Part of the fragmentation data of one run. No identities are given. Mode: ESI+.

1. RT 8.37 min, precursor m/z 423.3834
<mz>183.208 223.039 227.076 251.083 259.147 277.057 278.991 293.064 295.148 321.147 351.151 352.012 369.066 379.328 387.280 388.960 389.256 398.053 405.214 405.772 406.272 407.215</mz>
<intensity>24 18 15 16 15 27 24 18 100 22 42 16 39 38 21 17 26 15 27 36 21 29</intensity>

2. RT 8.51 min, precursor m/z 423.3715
<mz>169.054 189.093 223.041 277.023 279.042 323.261 335.183 351.090 356.045 362.204 369.096 375.108 377.947 378.313 379.120 382.268 403.162 404.229 405.244 406.042 406.266 414.679</mz>
<intensity>15 19 36 20 23 16 20 31 20 18 32 28 29 18 25 23 32 100 76 33 31 16</intensity>

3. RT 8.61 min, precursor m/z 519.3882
<mz>311.187 386.253 454.366 473.336 490.155 499.394 500.358 501.355 502.348 503.367</mz>
<intensity>2 1 1 1 1 7 5 100 36 13</intensity>

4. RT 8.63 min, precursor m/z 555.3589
<mz>281.022 354.803 405.165 441.049 449.277 468.157 468.404 483.461 491.106 492.970 498.113 505.112 508.067 511.113 512.201 520.346 522.117 524.275 531.544 536.042 537.075 538.054</mz>
<intensity>29 33 57 39 44 53 38 34 31 44 30 37 36 84 36 35 33 40 38 100 35 58</intensity>

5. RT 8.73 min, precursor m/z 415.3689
<mz>117.023 119.093 120.060 127.047 133.039 151.108 186.897 199.033 217.207 227.942 228.963 246.989 251.114 259.053 277.032 279.032 294.746 295.036 295.979 339.116 397.130 398.242</mz>
<intensity>4 100 5 9 19 2 2 3 2 3 2 6 2 5 14 6 4 30 5 1 19 6</intensity>

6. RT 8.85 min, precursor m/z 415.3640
<mz>115.060 119.104 120.093 126.974 133.066 147.053 151.071 247.016 248.129 251.108 259.028 277.057 279.074 279.294 295.025 309.099 380.104 395.262 396.223 397.157 397.915 398.162</mz>
<intensity>3 100 10 7 21 3 4 9 3 3 5 17 5 4 28 2 4 2 2 20 3 3</intensity>

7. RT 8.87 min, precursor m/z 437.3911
<mz>193.077 243.105 251.106 303.081 318.772 347.040 359.163 376.303 377.190 378.320 385.741 393.347 395.997 407.207 417.917 418.173 419.093 419.303 420.200 420.435 421.185 429.679</mz>
<intensity>12 21 10 100 12 9 14 9 11 18 11 10 15 17 15 30 32 20 27 12 42 10</intensity>

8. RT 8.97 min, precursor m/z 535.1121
<mz>189.108 215.079 261.108 262.118 331.137 349.165 381.025 408.090 485.365 486.410 487.354 488.376 489.361 499.370 500.305 515.233 515.429 516.353 517.342 517.554 518.309 519.305</mz>
<intensity>5 11 32 3 6 7 4 3 13 3 100 36 6 9 3 10 3 5 81 4 30 4</intensity>

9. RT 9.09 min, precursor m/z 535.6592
<mz>172.111 189.118 213.241 214.084 215.046 226.026 243.059 261.108 262.105 329.236 358.209 481.272 487.360 487.968 488.374 489.342 499.348 500.277 516.866 517.326 518.348 519.302</mz>
<intensity>2 2 1 1 10 2 1 18 3 1 1 1 100 1 34 9 4 1 1 72 24 1</intensity>

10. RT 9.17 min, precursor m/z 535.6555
<mz>189.142 215.123 226.103 233.266 241.086 243.076 261.078 262.081 443.435 487.346 487.724 488.360 489.337 489.591 499.299 499.531 500.352 517.360 517.726 518.359 519.381</mz>
<intensity>3 11 3 1 2 2 15 1 1 100 2 35 3 1 4 1 3 93 1 32 6</intensity>

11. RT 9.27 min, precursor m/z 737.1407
<mz>368.907 369.159 395.026 442.118 538.366 539.140 541.140 567.124 574.398 621.993 630.926 665.366 667.487 674.073 677.113 680.915 693.379 713.891 717.030 718.301 719.288 735.444</mz>
<intensity>23 31 34 15 14 17 37 66 20 14 16 15 16 26 23 14 19 14 38 54 35 100</intensity>

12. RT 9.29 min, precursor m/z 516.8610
<mz>172.090 189.093 199.069 211.071 215.051 216.087 245.143 329.189 346.212 430.241 430.443 431.268 453.398 457.116 482.315 487.388 488.410 497.225 498.301 499.325 500.343 501.281</mz>
<intensity>3 11 3 4 8 3 5 6 3 7 4 4 3 3 5 5 7 7 4 100 31 3</intensity>

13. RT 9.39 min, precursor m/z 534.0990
<mz>172.072 189.115 215.089 243.132 255.168 261.130 299.241 362.206 388.215 485.298 485.488 486.338 487.381 488.325 497.331 499.254 503.337 504.383 515.340 516.345 517.370 518.365</mz>
<intensity>10 51 25 14 5 44 6 17 8 100 21 62 85 19 20 10 40 15 86 31 52 19</intensity>

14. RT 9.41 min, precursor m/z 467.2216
<mz>138.991 167.209 192.842 209.115 231.004 232.050 236.147 241.033 242.060 259.053 259.956 283.178 363.179 378.897 405.277 420.459 426.959 436.803 439.053 447.020 448.276 450.259</mz>
<intensity>6 6 6 5 100 7 10 51 7 55 10 6 8 5 6 8 9 5 8 6 7 9</intensity>

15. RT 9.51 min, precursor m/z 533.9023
<mz>180.109 189.094 215.091 226.094 261.118 293.121 362.161 377.092 485.380 486.297 487.336 488.368 489.403 499.265 501.378 503.261 505.319 514.371 515.316 516.323 517.331 518.321</mz>
<intensity>5 12 9 3 12 3 2 3 30 4 100 6 2 7 3 6 3 2 18 4 82 5</intensity>

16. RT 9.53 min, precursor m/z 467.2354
<mz>201.083 209.138 231.025 284.174 338.172 346.147 364.179 377.032 379.090 399.843 419.175 421.206 422.136 423.188 429.265 447.120 447.425 448.008 448.304 449.302 450.371 461.544</mz>
<intensity>27 28 92 24 27 23 29 25 28 30 36 32 34 28 41 44 46 26 51 100 72 36</intensity>

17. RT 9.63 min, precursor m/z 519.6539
<mz>172.137 215.077 216.127 245.170 314.193 484.220 501.360 501.784 502.350 503.299 503.544</mz>
<intensity>2 15 1 7 1 1 100 2 33 4 3</intensity>

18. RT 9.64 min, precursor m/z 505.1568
<mz>144.044 158.045 159.053 161.103 173.006 175.088 189.120 190.142 201.140 211.106 214.147 225.066 231.030 255.161 311.238 329.209 330.216 482.022 486.104 487.331 488.325 489.231</mz>
<intensity>4 3 2 2 2 21 15 3 11 3 2 2 2 2 2 3 3 3 2 100 31 9</intensity>

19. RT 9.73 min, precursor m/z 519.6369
<mz>184.056 189.110 215.067 245.160 313.184 330.244 484.334 488.171 489.380 501.351 502.312 503.321</mz>
<intensity>9 3 13 3 2 1 2 1 1 100 39 5</intensity>

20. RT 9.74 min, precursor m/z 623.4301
<mz>223.043 241.147 295.094 351.089 369.133 370.142 405.138 423.164 424.247 441.121 477.252 478.201 495.211 496.263 551.156 552.209 553.172 569.161 569.332 570.172 571.190 605.377</mz>
<intensity>7 6 6 8 34 7 12 100 20 13 52 6 45 8 77 13 9 76 9 11 13 6</intensity>

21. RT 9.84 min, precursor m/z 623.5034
<mz>369.100 423.158 424.201 441.153 456.360 457.415 465.264 477.263 495.177 496.169 551.192 552.109 564.135 569.230 570.241 577.338 578.238 600.615 604.261 605.399 606.183 621.263</mz>
<intensity>37 100 23 13 15 8 8 40 34 9 57 12 9 63 13 13 16 10 13 12 17 11</intensity>

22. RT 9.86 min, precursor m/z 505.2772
<mz>144.165 189.146 190.177 201.075 299.173 300.156 348.151 349.108 350.121 351.176 405.201 427.303 476.413 484.279 485.371 485.800 486.296 487.317 488.358 489.177 489.353 490.316</mz>
<intensity>2 5 2 5 73 12 7 100 16 2 2 2 2 2 4 4 2 42 12 17 4 2</intensity>

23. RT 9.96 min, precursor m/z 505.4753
<mz>175.116 189.115 190.094 201.018 299.174 300.147 315.269 332.169 348.188 349.112 350.139 374.260 459.071 459.325 460.244 481.679 485.275 486.384 487.311 487.478 488.323 489.242</mz>
<intensity>4 13 3 12 27 3 3 3 3 37 8 3 6 8 3 3 3 5 31 4 14 100</intensity>

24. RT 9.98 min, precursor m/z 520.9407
<mz>189.130 215.081 216.029 245.127 259.197 486.356 501.402 502.378 503.396 504.350</mz>
<intensity>2 26 1 8 1 1 5 4 100 33</intensity>

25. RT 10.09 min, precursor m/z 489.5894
<mz>158.065 161.175 171.071 175.105 184.977 189.130 191.132 195.069 213.064 217.047 241.157 245.197 297.180 315.252 427.316 429.357 430.416 445.370 456.523 471.357 472.358 473.442</mz>
<intensity>34 14 20 31 13 12 16 12 17 21 15 15 19 35 13 16 34 14 11 69 100 18</intensity>

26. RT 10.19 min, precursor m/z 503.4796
<mz>172.082 173.114 175.106 187.006 189.131 217.202 241.134 259.241 262.965 263.153 297.246 315.259 331.299 340.235 377.157 378.136 441.341 459.308 469.380 484.305 486.307 487.273</mz>
<intensity>26 14 18 15 42 26 13 17 13 18 29 30 14 12 100 36 13 15 14 14 20 16</intensity>

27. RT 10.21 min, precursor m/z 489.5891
<mz>145.133 158.064 159.098 161.109 175.108 187.160 217.176 227.109 241.250 245.179 259.207 297.218 312.198 315.222 364.208 411.411 427.297 430.248 455.328 471.338 472.336 473.343</mz>
<intensity>13 53 12 13 41 12 24 20 14 17 14 20 13 27 11 16 13 40 17 65 100 18</intensity>

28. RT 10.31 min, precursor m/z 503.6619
<mz>144.128 157.063 159.083 172.107 189.127 203.250 217.180 227.046 245.279 260.272 297.276 315.256 331.267 377.024 428.241 443.398 453.022 459.365 469.243 485.321 486.355 487.383</mz>
<intensity>31 39 67 79 63 41 26 26 36 24 30 48 37 35 25 31 24 28 32 100 52 37</intensity>

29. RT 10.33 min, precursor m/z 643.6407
<mz>283.204 306.026 372.178 405.150 472.897 533.310 539.209 549.147 551.273 579.134 581.089 598.315 599.257 600.224 606.386 607.113 623.931 624.402 625.362 625.493 626.385 627.402</mz>
<intensity>13 14 13 14 11 59 13 12 15 15 12 15 30 14 12 15 13 67 100 20 27 13</intensity>

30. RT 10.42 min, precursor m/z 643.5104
<mz>365.045 385.152 423.153 493.334 533.298 562.236 563.249 564.195 565.259 581.067 583.265 585.856 599.123 599.430 600.213 612.203 619.836 623.362 624.330 625.302 626.240 627.271</mz>
<intensity>14 12 14 14 21 10 100 39 85 11 13 14 20 25 13 17 9 13 11 18 16 11</intensity>

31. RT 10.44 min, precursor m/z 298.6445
<mz>103.017 135.115 136.953 161.084 194.991 212.991 229.022 245.053 256.210 263.147 267.147 268.810 271.023 272.305 277.084 277.959 279.088 279.244 280.084 281.032 282.076 283.271</mz>
<intensity>12 12 25 36 18 23 16 24 13 15 17 39 13 21 24 33 45 33 27 24 100 12</intensity>

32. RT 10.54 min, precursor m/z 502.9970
<mz>172.086 173.070 187.137 189.114 227.229 229.177 257.187 273.114 296.241 315.268 349.146 441.260 455.338 456.332 457.147 459.385 469.395 483.349 484.349 485.289 486.034 486.314</mz>
<intensity>15 11 10 16 10 11 13 10 10 13 17 11 31 11 11 19 11 100 38 34 10 38</intensity>

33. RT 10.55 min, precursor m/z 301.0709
<mz>102.991 109.083 131.022 158.835 161.209 171.050 188.960 199.116 209.084 216.178 225.055 229.178 237.054 243.167 245.063 254.318 263.118 265.178 281.173 282.165 283.129 288.084</mz>
<intensity>15 10 14 33 19 12 16 19 10 10 18 15 43 22 100 21 15 15 31 61 40 21</intensity>

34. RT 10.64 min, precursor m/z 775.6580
<mz>301.054 383.147 384.156 397.105 415.176 416.238 425.215 426.217 455.271 485.193 511.254 512.253 529.225 530.214 531.215 643.294 644.276 661.201 661.399 662.288 663.301 757.384</mz>
<intensity>3 18 5 5 38 7 19 3 5 10 18 5 100 25 3 14 3 13 5 5 3 6</intensity>

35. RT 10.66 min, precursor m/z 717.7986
<mz>214.991 228.269 228.952 243.055 261.118 342.119 342.703 343.118 357.140 358.123 373.826 375.134 376.169 471.241 472.246 488.473 489.168 490.222 602.426 603.233 604.208 699.397</mz>
<intensity>3 5 6 5 9 4 6 10 21 6 5 18 7 21 3 7 66 10 3 100 19 4</intensity>

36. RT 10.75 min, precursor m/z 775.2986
<mz>341.104 383.173 395.124 413.113 415.135 416.151 455.226 456.239 509.225 527.238 529.232 530.221 641.221 643.255 644.258 659.270 660.234 661.246 662.276 755.358 756.341 757.315</mz>
<intensity>12 27 16 9 33 8 98 19 11 42 59 26 36 31 12 40 23 41 9 100 15 12</intensity>

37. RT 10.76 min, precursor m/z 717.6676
<mz>229.179 260.945 261.142 343.009 357.144 358.134 374.789 375.082 376.022 443.117 443.960 471.218 472.044 472.272 488.081 489.122 490.184 585.262 603.203 604.242 699.299 700.025</mz>
<intensity>6 9 9 18 44 5 19 38 6 5 5 49 5 6 8 46 9 12 100 28 7 6</intensity>

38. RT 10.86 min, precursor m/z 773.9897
<mz>269.112 341.142 383.178 384.165 395.099 413.191 414.165 455.166 456.173 485.123 509.189 527.270 528.262 641.287 642.171 642.415 643.287 659.277 660.310 661.163 755.379 756.348</mz>
<intensity>10 9 100 12 4 4 3 16 8 3 6 28 5 30 3 2 4 53 16 3 7 5</intensity>

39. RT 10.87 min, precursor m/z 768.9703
<mz>241.075 242.105 342.868 343.130 355.126 356.132 373.030 374.097 395.094 409.986 469.204 470.133 505.142 601.268 618.834 619.202 679.154 715.313 716.347 732.874 733.162 761.296</mz>
<intensity>42 5 5 9 100 11 10 5 11 6 50 5 10 6 6 9 5 30 6 6 5 5</intensity>

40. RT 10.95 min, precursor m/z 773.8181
<mz>269.097 341.097 341.972 342.178 383.165 384.205 385.216 396.069 411.866 413.020 425.257 455.200 456.193 485.164 527.178 641.243 642.328 659.253 660.296 755.318 756.257 756.478</mz>
<intensity>7 6 1 2 100 17 2 2 1 3 2 5 6 3 11 18 3 21 6 8 4 2</intensity>

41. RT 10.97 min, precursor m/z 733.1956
<mz>241.083 259.056 343.100 355.100 356.163 372.742 373.150 390.811 391.050 469.211 487.176 504.208 505.152 600.703 601.220 618.131 618.726 619.087 619.799 679.353 715.302 716.442</mz>
<intensity>41 7 21 100 9 8 26 12 11 79 16 10 50 6 37 10 12 22 6 6 99 9</intensity>

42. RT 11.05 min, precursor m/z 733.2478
<mz>229.098 241.080 247.090 259.056 315.208 342.930 343.141 355.107 359.666 373.132 390.663 391.037 469.167 487.210 504.185 505.078 601.230 618.277 619.205 679.326 715.329 716.275</mz>
<intensity>9 43 6 14 8 14 8 83 6 42 7 20 61 28 16 33 53 12 26 6 100 18</intensity>

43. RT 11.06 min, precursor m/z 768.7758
<mz>241.059 315.115 342.840 343.163 354.652 355.098 356.065 373.095 374.278 395.151 469.197 470.213 504.274 505.074 618.749 619.077 679.269 715.271 732.834 733.338 734.154 761.228</mz>
<intensity>50 6 8 7 8 100 10 13 7 12 60 11 9 9 10 16 8 15 8 7 8 7</intensity>

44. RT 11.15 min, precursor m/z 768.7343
<mz>241.102 342.754 343.143 355.083 356.066 372.748 373.039 373.261 391.021 451.028 469.176 487.145 504.585 505.024 601.311 618.638 619.124 715.299 716.369 732.219 732.857 733.275</mz>
<intensity>38 7 11 100 7 6 8 5 6 5 46 5 6 10 16 6 17 30 7 5 5 5</intensity>

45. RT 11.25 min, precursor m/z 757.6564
<mz>269.110 325.148 341.143 342.194 383.185 384.175 385.237 439.233 440.193 441.172 455.184 493.307 511.217 512.147 625.301 626.301 627.315 643.275 644.264 645.193 739.347 740.408</mz>
<intensity>8 3 14 3 67 17 3 100 23 3 3 4 28 6 24 7 4 35 8 4 15 4</intensity>

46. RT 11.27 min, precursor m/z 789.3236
<mz>283.062 355.165 383.203 384.239 397.190 398.198 469.201 527.200 541.282 547.190 641.234 655.283 656.329 657.332 659.248 660.208 661.196 662.165 673.322 674.229 768.293 769.353</mz>
<intensity>12 17 78 23 100 19 22 17 13 12 11 31 21 10 20 12 59 28 56 25 10 17</intensity>

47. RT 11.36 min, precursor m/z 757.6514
<mz>337.160 379.178 383.207 384.192 397.168 439.232 453.181 455.232 469.189 470.256 493.231 494.200 511.236 512.241 513.242 625.248 626.245 627.328 643.254 644.240 645.250 739.320</mz>
<intensity>4 6 20 4 16 10 9 7 48 10 31 5 100 20 5 77 17 4 91 32 5 11</intensity>

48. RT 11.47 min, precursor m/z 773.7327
<mz>269.095 341.158 383.177 384.123 385.178 430.211 455.197 456.228 485.174 509.301 527.210 528.255 545.251 641.258 642.219 659.256 660.248 687.294 693.384 754.374 755.352 756.372</mz>
<intensity>8 12 100 16 3 2 6 6 5 2 15 5 2 14 9 18 11 6 2 3 16 7</intensity>

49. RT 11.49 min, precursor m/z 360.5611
<mz>116.015 125.084 197.959 211.239 227.147 229.914 231.954 232.276 247.107 248.137 263.053 268.277 269.292 276.914 285.051 288.062 299.159 303.056 314.169 341.320 342.227 347.053</mz>
<intensity>3 2 2 2 2 2 2 3 5 2 2 100 18 2 3 2 3 2 2 15 3 3</intensity>

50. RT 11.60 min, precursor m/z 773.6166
<mz>269.072 341.111 381.165 382.178 383.178 384.173 385.188 413.020 455.182 456.232 525.131 527.197 528.208 641.277 642.229 659.275 660.182 687.340 753.374 754.332 755.394 756.257</mz>
<intensity>9 11 14 3 100 17 4 3 5 7 3 15 4 20 7 24 14 4 3 6 13 7</intensity>

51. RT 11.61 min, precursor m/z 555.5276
<mz>340.331 371.280 394.110 403.053 406.140 411.409 417.349 450.399 461.556 493.242 495.268 510.086 511.183 512.325 525.344 536.051 536.422 537.073 537.336 538.334 538.672 539.329</mz>
<intensity>37 20 32 15 32 17 18 18 17 18 17 21 55 22 26 27 64 17 30 100 44 81</intensity>

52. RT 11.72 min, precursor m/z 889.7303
<mz>383.177 384.157 397.182 415.184 455.207 497.215 511.217 512.222 529.200 530.190 569.321 643.247 644.221 757.386 758.355 771.340 772.329 773.339 774.373 775.352 776.349 871.388</mz>
<intensity>31 6 5 7 3 8 12 4 100 22 3 18 8 10 4 7 28 22 15 19 5 3</intensity>

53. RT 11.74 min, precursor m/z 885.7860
<mz>269.137 341.123 381.142 383.185 384.180 453.239 525.198 527.207 639.289 641.256 657.270 717.058 753.316 755.464 771.370 772.339 773.371 774.404 831.404 831.834 832.355 883.599</mz>
<intensity>2 2 3 36 5 3 4 5 3 3 2 2 2 2 100 35 48 18 21 2 5 2</intensity>

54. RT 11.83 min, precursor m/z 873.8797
<mz>269.047 369.182 370.170 383.204 384.191 441.208 442.192 455.213 456.188 485.192 513.213 527.232 627.239 628.213 641.245 741.354 742.316 759.329 760.372 773.358 855.417 856.430</mz>
<intensity>7 40 6 93 14 100 30 61 20 6 13 13 18 9 12 26 9 49 16 11 27 12</intensity>

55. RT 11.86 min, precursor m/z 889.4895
<mz>383.195 384.124 397.158 415.177 425.233 426.203 453.172 455.216 462.189 485.199 511.248 512.194 529.205 530.222 643.264 644.244 757.409 758.370 773.384 774.311 775.377 776.419</mz>
<intensity>21 3 6 5 13 4 5 9 3 10 13 6 100 21 16 6 13 6 5 6 15 7</intensity>

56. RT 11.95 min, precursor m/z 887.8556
<mz>383.173 425.240 452.203 453.214 455.202 456.207 509.184 510.233 527.188 528.251 529.184 641.254 642.287 643.264 755.354 756.320 771.423 773.375 774.304 775.350 869.393 870.423</mz>
<intensity>16 3 3 3 100 19 10 5 19 8 12 25 9 3 23 8 6 60 18 7 9 3</intensity>

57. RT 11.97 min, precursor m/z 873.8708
<mz>369.117 370.211 383.154 384.168 439.134 441.176 442.186 455.216 456.199 511.294 513.108 527.161 627.254 741.297 755.420 757.398 759.303 760.393 773.349 855.351 855.538 856.430</mz>
<intensity>36 8 53 11 15 100 11 62 20 11 11 11 28 32 9 9 57 13 14 31 11 12</intensity>

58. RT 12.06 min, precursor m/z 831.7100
<mz>261.128 342.767 343.097 357.167 358.170 374.426 374.775 375.102 453.232 471.224 472.186 488.230 488.680 489.169 585.215 586.182 602.531 603.217 604.187 699.303 717.300 718.259</mz>
<intensity>10 12 29 44 7 7 9 41 10 60 20 29 18 69 17 7 15 100 19 7 54 29</intensity>

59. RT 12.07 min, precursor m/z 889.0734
<mz>383.208 397.211 453.221 455.185 456.175 511.296 527.213 529.236 530.204 641.297 643.254 644.270 757.385 758.319 773.354 774.382 775.398 776.397 831.369 832.392 833.358 869.389</mz>
<intensity>18 8 10 36 8 6 9 100 18 11 34 7 22 9 14 5 34 12 7 17 7 6</intensity>

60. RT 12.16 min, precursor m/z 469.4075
<mz>173.042 229.066 241.100 242.092 243.069 337.100 354.061 354.375 355.114 356.104 357.046 373.927 374.424 374.815 375.193 375.863 376.267 377.304 378.682 409.854 411.126 451.009</mz>
<intensity>5 3 42 6 2 2 2 2 100 19 2 2 2 6 2 1 3 1 2 4 2 2</intensity>

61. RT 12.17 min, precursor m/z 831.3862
<mz>241.070 337.042 343.156 355.022 355.228 356.103 357.177 451.096 469.204 470.143 471.216 487.167 488.161 489.166 565.244 601.221 602.156 603.176 714.874 715.315 716.262 717.291</mz>
<intensity>23 20 25 35 18 14 16 20 100 19 32 28 14 35 34 64 16 36 16 14 13 22</intensity>

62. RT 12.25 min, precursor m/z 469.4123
<mz>229.043 241.114 242.078 336.786 337.102 342.909 354.306 355.132 356.125 373.718 373.984 374.333 374.753 375.161 375.387 376.698 377.314 381.197 409.695 410.022 411.128 451.161</mz>
<intensity>2 34 7 3 2 2 5 100 19 2 2 4 2 2 2 2 1 2 6 1 2 2</intensity>

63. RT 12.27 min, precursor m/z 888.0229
<mz>383.174 384.148 425.276 452.250 452.740 455.185 456.176 457.210 509.286 527.202 528.180 529.175 641.319 642.218 755.361 756.322 757.332 773.355 774.302 775.452 869.414 870.454</mz>
<intensity>72 15 3 6 5 100 27 4 4 11 5 3 17 6 24 7 3 36 11 3 17 8</intensity>

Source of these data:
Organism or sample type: Fungi
MS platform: amaZon X
Preparation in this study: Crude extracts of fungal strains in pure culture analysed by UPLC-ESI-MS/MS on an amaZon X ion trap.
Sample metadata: material: crude extract of pure fungal culture; setting: root endosphere isolate; method: UPLC-ESI-MS/MS, amaZon X
Project: Metabolomics-based chemotaxonomy of root endophytic fungi - UPLC-ESI-MS/MS dataset
